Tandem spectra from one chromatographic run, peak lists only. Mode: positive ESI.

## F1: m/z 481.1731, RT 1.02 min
165.0300:14 181.0260:6 195.0425:13 227.0453:2 313.1143:6 425.1149:46 481.1772:100

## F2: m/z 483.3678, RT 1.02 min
145.1014:21 195.0372:100 196.0422:36 222.1819:6 423.1370:35 427.1143:9

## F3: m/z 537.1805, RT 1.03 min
116.9684:18 195.0358:100

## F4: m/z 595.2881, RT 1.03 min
59.0638:3 59.0694:3 184.0749:11 253.0858:7 401.1927:45 539.2212:8 595.2865:100

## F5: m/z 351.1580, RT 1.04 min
133.0292:9 149.0247:5 165.0701:5 193.0641:58 202.0752:9 205.1023:8 215.0816:11 218.0717:6 221.0632:8 221.0944:8 231.0821:14 232.9906:18 233.0582:30 259.0786:21 277.0862:100 295.1081:5

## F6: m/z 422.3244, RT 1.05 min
60.0864:3 83.0517:4 85.0326:8 175.0204:11 195.0382:8 293.0415:8 293.1715:4 299.0370:3 349.0955:58 405.1555:33 405.1754:6 422.3236:100

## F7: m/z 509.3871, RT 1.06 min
196.0441:9 337.0270:38 339.2473:4 393.0919:67 429.3270:14 431.3593:9 448.9946:28 449.1473:84 456.3530:9 473.3809:19 474.3543:10 509.3822:100

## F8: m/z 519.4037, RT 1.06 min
104.1116:11 159.1156:6 184.0725:100 185.0762:29 195.0373:25 501.3146:58 501.3836:15 519.3979:19

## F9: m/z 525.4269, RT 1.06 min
59.0619:4 396.1059:33 451.1682:12 452.1638:100

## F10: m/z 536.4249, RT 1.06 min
135.0813:7 184.0723:8 223.1724:18 277.2137:7 281.0497:14 437.3345:13 449.1375:9 449.1615:21 450.1994:9 451.1682:13 460.1866:13 478.1975:100 500.3749:5 501.3946:27 503.1128:9 519.1407:18 519.3915:9 536.4245:9

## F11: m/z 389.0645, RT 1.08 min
116.9685:39 134.9784:5 195.0359:100 371.0539:14

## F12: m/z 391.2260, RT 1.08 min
116.9699:49 149.0178:23 167.0346:12 195.0364:71 196.0411:54 197.0421:67 197.0582:12 225.1004:11 233.0965:8 271.1443:18 289.1576:22 317.2263:31 327.2075:45 327.2282:32 345.2247:100 373.0550:23 373.2109:50 391.2269:38

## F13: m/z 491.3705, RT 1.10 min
104.1080:68 195.0367:100 385.3488:14 432.2122:61 437.3374:46 473.3511:40

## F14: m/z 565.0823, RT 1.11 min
195.0357:28 310.9971:4 329.0088:14 371.0535:100 565.0815:9

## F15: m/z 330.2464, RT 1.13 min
69.0848:23 91.0565:82 95.0876:38 109.1035:16 133.1072:18 147.1287:19 149.0225:59 193.1935:51 197.1426:11 205.0893:72 235.2094:36 270.2390:19 289.1479:27 313.1443:100 313.2145:92 313.2318:38 313.2497:14 330.2462:90

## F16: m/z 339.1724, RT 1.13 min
57.0733:9 98.9785:14 128.0585:18 129.0685:11 147.0825:5 219.0244:18 227.0582:39 256.9637:100 256.9891:10 283.1079:29 339.1752:59

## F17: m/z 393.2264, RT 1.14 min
149.0251:49 167.0284:8 195.0401:6 195.0517:6 232.9873:5 333.2782:6 337.0201:6 375.2885:12 376.2592:100 393.2278:12

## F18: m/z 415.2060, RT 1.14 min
133.1007:1 189.0224:2 195.0408:4 256.9627:7 303.0836:12 355.0308:3 415.2098:100

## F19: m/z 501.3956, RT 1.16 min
121.1005:6 195.0382:9 217.0166:2 227.2067:8 307.2430:9 360.2626:4 441.2158:23 441.2350:6 442.2579:11 442.2920:8 443.3146:6 445.1564:7 465.3400:12 465.3780:3 465.4023:9 483.2749:29 483.3810:18 501.3944:100

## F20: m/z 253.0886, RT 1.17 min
59.0636:41 88.9378:4 114.9514:8 116.9686:88 134.9772:8 195.0356:100 253.0885:8

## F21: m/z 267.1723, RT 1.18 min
80.9736:7 98.9858:100 151.0320:4 155.0465:36 211.1096:19 267.1735:39

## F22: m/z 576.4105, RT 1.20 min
104.1074:10 184.0744:38 195.0360:3 196.0390:10 233.1972:14 447.2607:4 559.3796:18 559.4009:13 576.4058:100

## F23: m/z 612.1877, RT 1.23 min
223.0536:8 279.1139:26 335.1738:12 483.0378:7 539.0910:8 539.1099:19 551.9473:5 565.1555:4 595.1569:100 595.2117:11 612.1868:52

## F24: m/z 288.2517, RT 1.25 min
88.0788:3 151.0612:8 211.0982:15 217.1958:5 227.2007:30 288.2558:100

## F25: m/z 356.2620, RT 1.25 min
61.0162:7 67.0588:5 79.0649:5 109.1015:3 131.0826:25 165.0908:19 189.1624:8 315.1657:10 339.2307:29 356.2664:100

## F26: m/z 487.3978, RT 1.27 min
135.1168:56 148.8880:24 195.0353:27 232.9790:15 232.9973:59 281.2482:89 324.9078:79 384.2092:57 427.0043:100

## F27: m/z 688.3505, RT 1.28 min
184.0735:10 494.3253:100 585.2034:6 688.3536:15

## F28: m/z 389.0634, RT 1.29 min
116.9686:38 134.9790:4 195.0362:100 371.0567:16 389.0660:4

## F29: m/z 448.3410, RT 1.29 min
81.0712:1 85.0297:2 116.9675:17 195.0321:21 413.2465:5 448.3465:100

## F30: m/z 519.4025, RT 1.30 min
125.0024:4 184.0745:46 244.0255:17 363.2573:21 393.0776:22 501.4055:46 519.4048:100

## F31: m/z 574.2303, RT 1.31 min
135.0226:5 147.0864:4 159.0217:1 176.0095:13 184.0735:2 195.0365:4 204.0417:8 211.0575:6 215.0869:2 222.0534:4 274.0853:4 304.0856:8 323.1776:4 368.0636:19 574.2314:100

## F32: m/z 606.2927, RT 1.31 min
104.1060:7 104.1186:1 184.0787:3 218.0240:6 367.1956:9 412.0567:3 546.2745:1 547.2205:24 547.2410:11 550.2479:1 606.2952:100

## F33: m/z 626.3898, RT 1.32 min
104.1085:6 184.0739:12 550.3333:7 568.3396:100 626.3954:5

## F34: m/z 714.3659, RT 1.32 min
184.0731:11 502.3293:5 520.3394:100 714.3696:15

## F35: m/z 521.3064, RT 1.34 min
104.1088:18 105.1121:5 125.0006:7 184.0741:100 185.0769:28 503.3322:36

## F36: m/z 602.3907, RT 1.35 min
104.1081:5 184.0741:11 526.3313:6 544.3385:100

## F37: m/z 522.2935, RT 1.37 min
104.1077:18 105.1127:6 125.0010:16 166.0627:5 184.0734:100 185.0755:36 186.0768:22 445.2573:5 504.3352:31 520.3312:15 520.6738:5

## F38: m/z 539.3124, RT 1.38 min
86.0979:1 104.1089:16 192.9532:2 240.0949:1 319.1949:11 337.2723:5 371.1800:3 455.1860:14 473.1858:2 499.2308:2 502.2611:2 502.2754:1 502.3253:9 502.3481:5 509.7770:4 537.5967:1 537.6262:2 539.3116:100

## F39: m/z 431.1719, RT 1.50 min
116.9678:17 147.1156:3 152.9898:4 189.1603:3 195.0346:50 215.1448:9 223.0534:11 223.0672:5 237.0812:63 237.1126:4 241.0638:4 243.0195:8 279.1137:9 319.0479:5 335.1781:10 375.1097:25 431.1743:100

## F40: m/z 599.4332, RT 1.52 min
60.0836:16 104.1084:100 184.0722:72 195.0391:14 273.1726:25 313.2727:14 515.3125:5 558.2459:19 581.3758:39

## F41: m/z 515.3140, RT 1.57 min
86.0987:2 104.1077:13 124.9988:2 162.9473:3 184.0746:2 260.9282:2 313.2759:9 359.1849:2 419.1894:3 419.2500:2 431.1784:3 475.2162:2 476.7942:2 478.2507:2 478.2695:2 478.3276:12 485.7719:7 515.3145:100

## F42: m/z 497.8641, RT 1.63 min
86.0999:5 104.1089:23 105.1124:6 125.0013:13 166.0637:5 184.0747:100 185.0771:27 314.2802:4 479.3326:39 496.3403:5

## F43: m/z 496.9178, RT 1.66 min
86.0981:6 104.1086:19 125.0002:12 166.0625:4 184.0742:100 313.2755:6 478.3296:35 494.7681:4

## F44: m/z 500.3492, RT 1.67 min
104.1087:4 105.1075:2 126.9999:1 166.0616:2 184.0746:8 185.0818:7 186.0791:9 186.0959:3 187.0823:4 187.0953:2 482.3297:12 500.3515:100

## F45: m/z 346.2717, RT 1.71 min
97.1174:9 98.9764:9 98.9940:6 129.0008:7 196.0407:13 198.0186:7 256.0287:5 328.0092:6 346.2716:100

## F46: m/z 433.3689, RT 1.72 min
88.9357:13 116.9689:37 147.1322:22 195.0362:100 197.0368:19 201.1279:13 226.9849:7 237.0888:14 239.0040:14 245.0001:56 415.3438:55 433.3658:47

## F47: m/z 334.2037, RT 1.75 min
84.0835:4 140.0696:10 146.8725:18 148.8863:14 148.8952:13 190.9324:9 195.0377:9 232.9840:60 293.0063:57 293.0457:5 293.1842:100 311.1829:8 334.2086:8

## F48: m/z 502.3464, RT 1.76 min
104.1084:5 131.0093:2 161.0196:3 313.2723:5 319.2853:3 399.2479:15 405.3599:17 443.2724:50 502.3460:100

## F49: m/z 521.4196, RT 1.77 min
104.1095:10 184.0744:39 185.0769:3 315.2816:4 321.0283:7 391.3559:13 439.1550:6 460.2425:3 461.1816:19 461.2114:3 462.2587:5 467.3849:4 467.4008:3 485.4045:14 503.3316:11 503.4097:17 504.3436:8 521.4190:100

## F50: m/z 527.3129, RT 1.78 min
59.0691:13 333.2835:22 468.3040:100 486.2781:9 486.2998:9 527.3139:75

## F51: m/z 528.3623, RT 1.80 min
104.1085:6 131.0056:2 161.0195:3 339.2858:2 425.2663:4 443.3113:2 467.8276:2 469.2889:37 498.8025:3 528.3630:100

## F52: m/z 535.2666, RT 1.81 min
59.0646:20 59.0742:3 59.0774:5 104.1046:3 309.1681:5 339.2906:4 414.9615:21 535.2684:100

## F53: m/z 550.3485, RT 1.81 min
59.0645:5 125.0014:4 184.0732:73 229.0028:4 435.1642:4 485.2619:6 550.3478:100

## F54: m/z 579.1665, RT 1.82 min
117.0116:14 279.1154:9 335.1740:5 433.1532:4 549.1562:52 579.1675:100

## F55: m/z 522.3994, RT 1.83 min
86.0981:5 104.1084:24 125.0005:7 184.0740:100 339.2903:6 504.3461:40 520.7050:5

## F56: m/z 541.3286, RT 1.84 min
86.0986:2 104.1056:10 125.0004:9 136.9312:4 166.0640:7 184.0737:33 219.1711:2 339.2888:3 445.2668:3 457.1924:3 457.2143:4 504.2508:2 504.2841:3 504.3471:16 511.7844:2 511.8007:8 522.3517:4 541.3321:100

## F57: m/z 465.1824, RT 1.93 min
112.9981:5 147.0212:8 213.0517:25 213.0721:7 223.1739:5 232.9814:5 259.0122:71 331.1198:4 377.0944:9 409.1139:5 465.1816:100

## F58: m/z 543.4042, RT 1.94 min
184.0748:7 280.9970:8 484.2509:5 487.1628:100 543.4016:98

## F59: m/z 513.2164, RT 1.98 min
232.9850:13 319.1948:8 457.1508:100 513.2234:96

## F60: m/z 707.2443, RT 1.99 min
217.0170:6 324.9115:5 427.0154:52 445.0312:4 457.1529:92 513.2100:45 707.2510:100

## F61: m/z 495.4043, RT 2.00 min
165.0320:16 177.1299:13 179.1491:10 183.0435:23 229.0027:17 317.2482:17 417.3850:30 423.3673:23 433.7840:10 435.1483:10 435.1685:100 441.3699:72 441.3977:36 459.3808:56 459.4067:23 477.1881:16 477.3919:88 495.4038:77

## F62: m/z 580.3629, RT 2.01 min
59.0635:3 104.1099:4 125.0003:3 184.0747:42 356.2138:3 466.1854:2 521.2499:4 522.3538:17 580.3624:100

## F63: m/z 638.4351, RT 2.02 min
125.0023:2 184.0737:32 227.2160:4 541.3232:3 548.3016:2 564.2575:2 582.1904:2 582.2278:5 594.3049:2 620.3074:3 638.4413:100

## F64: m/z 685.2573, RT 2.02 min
116.9682:6 195.0359:100 435.1714:13 685.2626:50

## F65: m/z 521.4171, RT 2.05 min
83.0485:7 112.9994:5 184.0743:7 195.0394:23 213.0514:27 215.0812:4 259.0144:43 327.2793:5 391.3625:6 465.1800:100 467.3956:22 476.3005:6 477.2323:16 503.3450:9 503.4133:35

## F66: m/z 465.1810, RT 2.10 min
113.0011:6 117.0105:4 147.0222:7 165.0331:3 195.0414:11 213.0529:33 225.0602:3 259.0139:58 281.0506:2 409.1197:8 447.1682:4 465.1817:100

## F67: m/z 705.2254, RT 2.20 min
217.0186:40 449.0014:5 455.1385:24 511.1995:96 705.2266:100

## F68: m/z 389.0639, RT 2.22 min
116.9686:35 134.9785:5 195.0362:100 371.0551:17 389.0660:5

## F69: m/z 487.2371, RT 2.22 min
146.8726:5 151.0493:6 217.0186:4 217.0989:18 232.9813:22 235.1082:34 281.0695:30 293.2142:8 324.9048:25 342.9184:7 427.0103:100 443.3069:4 445.0191:7 445.0333:13 487.2345:91

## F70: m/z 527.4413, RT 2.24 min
59.0643:4 59.0787:6 184.0728:100 185.0753:36 186.0771:50 187.0886:9 259.1441:4 393.1859:5 395.2157:7 457.1489:95 467.1841:16 486.3115:6 509.3804:6

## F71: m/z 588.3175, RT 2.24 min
59.0612:12 195.0342:7 195.0429:24 200.0458:9 232.9856:23 394.0444:15 394.0703:18 433.1431:16 433.1535:11 487.2156:13 489.2198:57 489.2805:10 511.2015:17 528.1869:23 528.3129:7 530.3754:12 547.2797:42 588.3150:100

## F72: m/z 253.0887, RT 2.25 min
59.0641:42 116.9687:83 134.9797:8 195.0364:100 253.0871:10

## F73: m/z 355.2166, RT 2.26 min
295.1944:100 296.1985:6 313.2057:11

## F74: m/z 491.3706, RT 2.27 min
116.9687:3 177.0316:5 195.0364:21 211.1294:10 232.9758:2 233.9852:3 234.9859:3 235.0761:11 295.2104:2 303.2253:6 322.0356:3 331.1708:2 431.0042:2 431.1448:4 431.1717:3 433.2682:12 473.2442:4 491.3713:100

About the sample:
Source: Homo sapiens
Study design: Plasma from obese breast cancer survivors in a clinical weight loss study (low carbohydrate or low fat diet) was profiled by LC-MS, alongside rat plasma and mammary fat pad tissue from a parallel weight loss model.
Method: QTOF positive mode
Material: plasma
Study: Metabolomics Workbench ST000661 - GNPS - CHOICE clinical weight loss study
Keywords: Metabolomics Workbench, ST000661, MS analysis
